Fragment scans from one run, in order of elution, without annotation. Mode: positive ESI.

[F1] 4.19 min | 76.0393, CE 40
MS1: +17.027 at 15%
58.0653 100
76.0393 65

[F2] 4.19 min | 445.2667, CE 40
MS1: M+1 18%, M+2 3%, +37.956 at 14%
59.0607 100
89.0597 3

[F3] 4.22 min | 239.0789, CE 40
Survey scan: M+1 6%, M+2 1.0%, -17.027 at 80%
59.0607 100

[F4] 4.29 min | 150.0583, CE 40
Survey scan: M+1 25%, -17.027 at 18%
52.0583 34
56.0498 83
61.0107 45
72.9583 34
88.0751 36
104.0529 100
132.1020 55
150.0549 44

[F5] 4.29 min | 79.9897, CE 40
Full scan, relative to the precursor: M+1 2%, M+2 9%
50.0390 81
59.4789 100
62.2073 86
69.0269 87
72.7237 100

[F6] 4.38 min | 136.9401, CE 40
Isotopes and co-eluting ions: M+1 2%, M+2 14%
58.9648 73
61.2368 63
78.6327 100
89.8084 77
114.2127 77

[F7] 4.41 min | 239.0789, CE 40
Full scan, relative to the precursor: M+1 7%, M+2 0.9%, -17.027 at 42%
59.0607 100
89.0600 2

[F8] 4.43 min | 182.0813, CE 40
54.0797 8
56.9651 9
98.9752 100
99.9787 50
116.9859 76
117.9897 45
134.9966 35
136.0007 27
150.0551 41
159.0156 13

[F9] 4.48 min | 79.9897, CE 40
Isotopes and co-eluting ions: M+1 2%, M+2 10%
51.8812 85
59.7560 99
69.9805 95
75.4861 100

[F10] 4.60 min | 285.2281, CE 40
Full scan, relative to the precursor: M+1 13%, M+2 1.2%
59.0607 100

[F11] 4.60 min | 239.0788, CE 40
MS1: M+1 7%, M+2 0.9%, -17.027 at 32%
59.0607 100
89.0597 6

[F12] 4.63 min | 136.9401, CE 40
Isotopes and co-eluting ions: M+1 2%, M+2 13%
56.6085 100
59.6024 94
63.5746 88

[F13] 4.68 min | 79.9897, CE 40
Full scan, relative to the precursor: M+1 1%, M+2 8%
50.2454 67
50.2930 68
55.7597 71
68.6036 79
70.5727 100

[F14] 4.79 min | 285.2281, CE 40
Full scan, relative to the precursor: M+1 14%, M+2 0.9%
59.0607 100

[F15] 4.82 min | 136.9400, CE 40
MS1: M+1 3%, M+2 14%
50.1428 85
51.7279 75
56.3838 87
56.5871 83
62.3186 78
64.3871 84
72.6807 89
84.3542 87
92.1707 95
98.4034 100

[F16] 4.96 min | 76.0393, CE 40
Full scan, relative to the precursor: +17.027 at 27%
52.8346 51
53.2191 60
58.0654 100
76.0396 85

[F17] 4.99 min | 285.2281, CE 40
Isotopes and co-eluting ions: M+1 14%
59.0607 100

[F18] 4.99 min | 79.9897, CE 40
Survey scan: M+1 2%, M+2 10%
53.6832 90
72.0493 100

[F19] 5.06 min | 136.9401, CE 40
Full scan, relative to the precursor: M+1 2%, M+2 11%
52.4543 59
53.5287 63
56.2791 63
64.1737 78
81.5376 91
99.9395 100
119.1162 80

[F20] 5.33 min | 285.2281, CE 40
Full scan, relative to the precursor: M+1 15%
59.0607 100

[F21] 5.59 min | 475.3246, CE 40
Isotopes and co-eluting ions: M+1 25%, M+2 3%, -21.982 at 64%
52.8111 1
52.8140 4
457.3152 1
475.3254 100

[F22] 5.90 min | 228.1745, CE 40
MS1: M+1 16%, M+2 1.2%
228.1747 100
228.2215 1

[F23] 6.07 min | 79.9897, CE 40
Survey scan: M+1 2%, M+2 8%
73.2743 100

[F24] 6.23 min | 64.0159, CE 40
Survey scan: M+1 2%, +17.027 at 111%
50.3930 84
51.3442 85
59.9452 100

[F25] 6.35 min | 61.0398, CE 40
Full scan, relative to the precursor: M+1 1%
53.8837 2
61.0399 100

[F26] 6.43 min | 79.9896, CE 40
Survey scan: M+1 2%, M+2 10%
50.8959 81
54.9367 100
65.0905 97
75.2379 88
77.7794 96

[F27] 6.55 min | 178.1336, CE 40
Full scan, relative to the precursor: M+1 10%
137.0457 4
178.1338 100

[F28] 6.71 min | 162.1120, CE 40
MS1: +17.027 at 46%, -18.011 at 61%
50.0096 28
68.9548 29
78.0103 30
155.8328 29
162.1129 100

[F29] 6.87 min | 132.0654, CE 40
69.0700 6
86.0602 1
86.0964 100
88.0756 2

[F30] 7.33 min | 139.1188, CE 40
74.0866 12
92.1102 100
121.0396 1
139.1191 2

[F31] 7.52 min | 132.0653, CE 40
69.0700 7
86.0964 100

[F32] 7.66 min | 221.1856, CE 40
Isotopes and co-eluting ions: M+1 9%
104.1070 100

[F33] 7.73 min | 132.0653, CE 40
69.0700 7
86.0964 100

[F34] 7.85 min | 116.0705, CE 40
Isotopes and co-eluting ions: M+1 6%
70.0652 100
116.0706 29

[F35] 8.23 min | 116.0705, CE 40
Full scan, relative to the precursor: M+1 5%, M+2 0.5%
70.0652 100
116.0706 27

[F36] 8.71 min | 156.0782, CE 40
53.9768 2
60.0569 100
63.0176 45
77.0274 6
78.0668 5
89.0417 4
89.0548 29
91.0396 10
91.0591 9
96.0553 3
107.0655 31
109.0633 66
110.0715 13
114.0660 3
138.0485 43
138.0674 6

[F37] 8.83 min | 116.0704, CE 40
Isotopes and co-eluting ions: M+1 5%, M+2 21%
70.0652 100
116.0706 26

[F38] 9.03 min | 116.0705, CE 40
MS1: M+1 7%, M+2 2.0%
70.0652 100
116.0706 27

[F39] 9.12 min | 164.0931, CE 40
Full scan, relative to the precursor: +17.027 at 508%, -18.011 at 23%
74.0784 2
78.9560 2
103.0543 5
120.0809 100
131.0499 3
149.0721 2

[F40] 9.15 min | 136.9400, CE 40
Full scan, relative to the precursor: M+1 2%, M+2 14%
54.6980 75
58.3993 75
64.3587 76
69.3582 89
70.3332 64
72.6349 87
74.3375 68
85.1123 70
95.7464 100
125.6367 75

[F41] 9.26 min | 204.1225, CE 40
52.6565 5
60.4103 6
60.6526 6
73.7788 6
79.3180 7
80.9479 100
144.0653 8
192.6332 7
195.1296 8

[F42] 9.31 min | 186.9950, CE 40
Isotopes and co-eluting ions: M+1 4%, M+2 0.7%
51.2375 3
52.3116 3
60.1328 4
85.6873 4
91.0670 3
102.0905 4
104.9923 100
115.2232 4

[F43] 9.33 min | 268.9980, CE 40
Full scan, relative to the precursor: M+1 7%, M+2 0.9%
104.9923 100
140.4044 1

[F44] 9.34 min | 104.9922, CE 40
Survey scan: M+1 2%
55.1779 95
63.7437 100

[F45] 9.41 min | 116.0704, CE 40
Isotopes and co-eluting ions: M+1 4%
70.0652 100
116.0706 27

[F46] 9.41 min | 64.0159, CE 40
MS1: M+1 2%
51.3826 100
51.7704 98
51.8231 87
53.3733 80
53.7049 82
53.9584 67
54.1679 96
54.2938 78
56.3895 89
56.4721 89
56.5727 86
57.2924 96
57.8532 81
59.8439 77
59.9442 73
60.1741 77
60.9317 93
60.9439 74
61.6523 86

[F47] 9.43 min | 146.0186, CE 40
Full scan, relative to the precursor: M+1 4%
50.2836 7
51.1114 8
72.2848 10
74.6973 8
104.9924 100
114.7808 9

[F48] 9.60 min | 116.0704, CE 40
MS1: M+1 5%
70.0652 100
116.0706 30

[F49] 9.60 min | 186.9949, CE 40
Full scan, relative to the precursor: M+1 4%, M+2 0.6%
57.7105 3
103.8787 4
104.9924 100

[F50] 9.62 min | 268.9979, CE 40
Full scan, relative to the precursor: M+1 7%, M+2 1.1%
104.9923 100

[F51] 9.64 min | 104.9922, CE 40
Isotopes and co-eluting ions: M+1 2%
51.0643 72
57.0039 62
57.0342 82
58.0675 81
58.9506 76
61.0169 66
64.0054 98
68.8977 81
71.0049 69
77.0130 70
87.9090 66
89.1225 100
92.1071 80
94.0078 77
101.8545 94
103.0175 83

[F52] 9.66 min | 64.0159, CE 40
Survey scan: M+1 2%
55.7871 100

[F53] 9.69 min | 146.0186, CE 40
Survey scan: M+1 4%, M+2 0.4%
60.1524 9
63.8217 7
66.8241 8
82.6162 8
97.7305 9
104.9923 100
112.5578 8
114.4421 9
133.3795 8

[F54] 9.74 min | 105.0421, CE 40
53.8867 76
55.8547 97
57.3330 100
69.9087 93
72.7372 94
76.5928 88

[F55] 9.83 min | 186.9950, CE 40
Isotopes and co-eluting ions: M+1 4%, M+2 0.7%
55.0683 3
56.0401 3
74.9725 3
74.9766 4
96.1136 3
97.0427 3
104.9923 100

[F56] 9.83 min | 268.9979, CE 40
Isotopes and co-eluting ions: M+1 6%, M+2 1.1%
104.9923 100
126.6356 1

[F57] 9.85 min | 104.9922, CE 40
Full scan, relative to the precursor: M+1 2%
51.0376 83
59.9054 100
60.1154 92
93.1639 90

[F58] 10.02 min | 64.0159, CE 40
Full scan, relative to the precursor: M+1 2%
53.5855 96
56.4291 100

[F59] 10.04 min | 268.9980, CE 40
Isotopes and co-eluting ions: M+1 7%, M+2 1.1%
104.9923 100
160.9260 1

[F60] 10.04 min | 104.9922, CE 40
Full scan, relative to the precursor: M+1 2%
53.5494 86
56.8056 84
87.1229 100
102.6455 90

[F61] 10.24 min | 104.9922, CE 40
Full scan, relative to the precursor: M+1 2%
52.2407 94
56.1960 100
90.6636 88

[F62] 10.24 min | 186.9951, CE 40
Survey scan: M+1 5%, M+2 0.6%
67.3985 4
71.8671 4
73.1959 5
104.9924 100

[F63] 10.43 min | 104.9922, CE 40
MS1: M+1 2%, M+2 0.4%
53.0586 81
55.9140 86
56.7679 100
69.2396 93
79.1558 100

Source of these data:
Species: Mus musculus
MS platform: Thermo Q Exactive Orbitrap
Material: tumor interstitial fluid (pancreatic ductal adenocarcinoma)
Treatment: arginase inhibitor CB-1158
Time: 2 hours after treatment
Dose: 100 mg/kg
Sample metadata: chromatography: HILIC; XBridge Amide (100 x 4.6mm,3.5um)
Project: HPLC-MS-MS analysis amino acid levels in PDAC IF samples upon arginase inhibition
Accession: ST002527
